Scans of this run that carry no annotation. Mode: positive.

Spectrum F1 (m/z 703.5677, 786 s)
184.074 (I=100)  304.149 (I=9)  350.162 (I=11)  434.288 (I=8)  495.267 (I=13)  530.459 (I=8)  532.494 (I=8)  551.328 (I=25)  561.516 (I=8)  563.488 (I=12)  607.388 (I=13)  660.891 (I=8)  701.417 (I=11)  703.571 (I=9)

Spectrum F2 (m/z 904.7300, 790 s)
133.106 (I=12)  178.121 (I=12)  239.094 (I=12)  242.287 (I=100)  243.288 (I=13)  243.942 (I=11)  283.024 (I=15)  286.990 (I=15)  608.382 (I=10)  627.533 (I=15)  663.454 (I=31)  664.453 (I=15)  780.551 (I=24)  902.098 (I=11)

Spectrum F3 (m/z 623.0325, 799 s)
165.939 (I=23)  185.944 (I=26)  267.942 (I=23)  309.950 (I=29)  351.988 (I=29)  415.976 (I=40)  475.999 (I=38)  476.992 (I=41)  477.986 (I=62)  479.001 (I=29)  540.004 (I=79)  541.026 (I=23)  558.013 (I=68)  623.032 (I=100)

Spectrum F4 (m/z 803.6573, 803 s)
184.075 (I=100)  185.083 (I=14)  229.121 (I=12)  264.274 (I=13)  283.269 (I=14)  385.202 (I=13)  492.739 (I=14)  525.268 (I=12)  598.563 (I=16)  661.626 (I=25)  662.614 (I=41)  663.609 (I=14)  680.429 (I=14)  799.472 (I=13)

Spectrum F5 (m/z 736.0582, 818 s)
115.038 (I=15)  228.144 (I=14)  362.914 (I=11)  396.813 (I=17)  437.499 (I=17)  445.800 (I=13)  526.330 (I=14)  536.268 (I=13)  562.229 (I=16)  563.776 (I=15)  572.442 (I=11)  610.729 (I=16)  644.014 (I=100)  645.009 (I=15)

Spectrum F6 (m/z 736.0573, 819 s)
115.038 (I=39)  185.099 (I=13)  188.992 (I=13)  316.898 (I=14)  330.181 (I=17)  346.943 (I=12)  507.762 (I=13)  511.972 (I=14)  514.093 (I=15)  580.647 (I=13)  644.015 (I=100)  645.012 (I=14)  647.046 (I=13)  675.352 (I=14)

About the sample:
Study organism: Homo sapiens
Mass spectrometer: maXis
Preparation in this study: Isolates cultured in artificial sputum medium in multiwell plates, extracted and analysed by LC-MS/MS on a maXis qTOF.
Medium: artificial sputum medium
Material: culture
Data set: CF Strains ASM Media
Accession: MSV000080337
